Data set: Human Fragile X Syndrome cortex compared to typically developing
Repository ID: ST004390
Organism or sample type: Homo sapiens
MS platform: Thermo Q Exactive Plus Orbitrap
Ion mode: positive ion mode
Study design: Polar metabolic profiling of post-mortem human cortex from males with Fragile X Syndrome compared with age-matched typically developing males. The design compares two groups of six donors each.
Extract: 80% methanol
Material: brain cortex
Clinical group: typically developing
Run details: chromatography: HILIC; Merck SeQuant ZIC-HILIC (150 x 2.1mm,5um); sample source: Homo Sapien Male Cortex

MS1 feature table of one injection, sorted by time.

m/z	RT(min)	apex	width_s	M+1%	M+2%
251.185	1.87	2.5e5	12	-	-
90.092	1.87	2.5e5	14	-	-
151.148	1.87	2.2e5	13	-	-
320.207	1.87	2.1e5	16	-	-
274.165	1.87	2.0e5	13	-	-
217.122	1.87	2.0e5	19	-	-
316.265	1.87	1.9e5	14	-	-
217.107	1.87	1.8e5	16	-	-
139.123	1.87	1.8e5	14	-	-
292.175	1.87	1.7e5	12	-	-
197.154	1.87	1.6e5	16	-	-
318.191	1.87	1.6e5	14	-	-
169.134	1.87	1.6e5	20	-	-
250.051	1.87	1.4e5	19	-	-
219.174	1.87	1.3e5	26	-	-
85.065	1.87	1.3e5	26	-	-
269.175	1.87	1.2e5	23	-	-
298.147	1.87	1.2e5	12	-	-
228.196	1.87	1.2e5	20	-	-
351.180	1.87	1.2e5	20	-	-
189.128	1.87	1.1e5	20	-	-
203.107	1.87	1.1e5	17	-	-
520.334	1.87	1.1e5	13	-	-
235.169	1.87	1.0e5	17	-	-
338.217	1.87	9.7e4	9	-	-
214.180	1.87	8.9e4	10	-	-
277.180	1.87	8.6e4	10	-	-
230.248	1.87	8.5e4	20	-	-
173.081	1.87	7.8e4	7	-	-
211.169	1.87	7.7e4	14	-	-
196.105	1.87	7.5e4	10	-	-
160.043	1.87	7.1e4	7	-	-
111.081	1.90	6.1e5	19	-	-
137.096	1.90	5.4e5	17	-	-
211.133	1.90	5.3e5	16	-	-
113.060	1.90	4.9e5	16	-	-
177.127	1.90	4.4e5	16	15	-
468.308	1.90	4.3e5	19	29	-
139.112	1.90	4.2e5	17	-	-
288.253	1.90	4.1e5	19	-	-
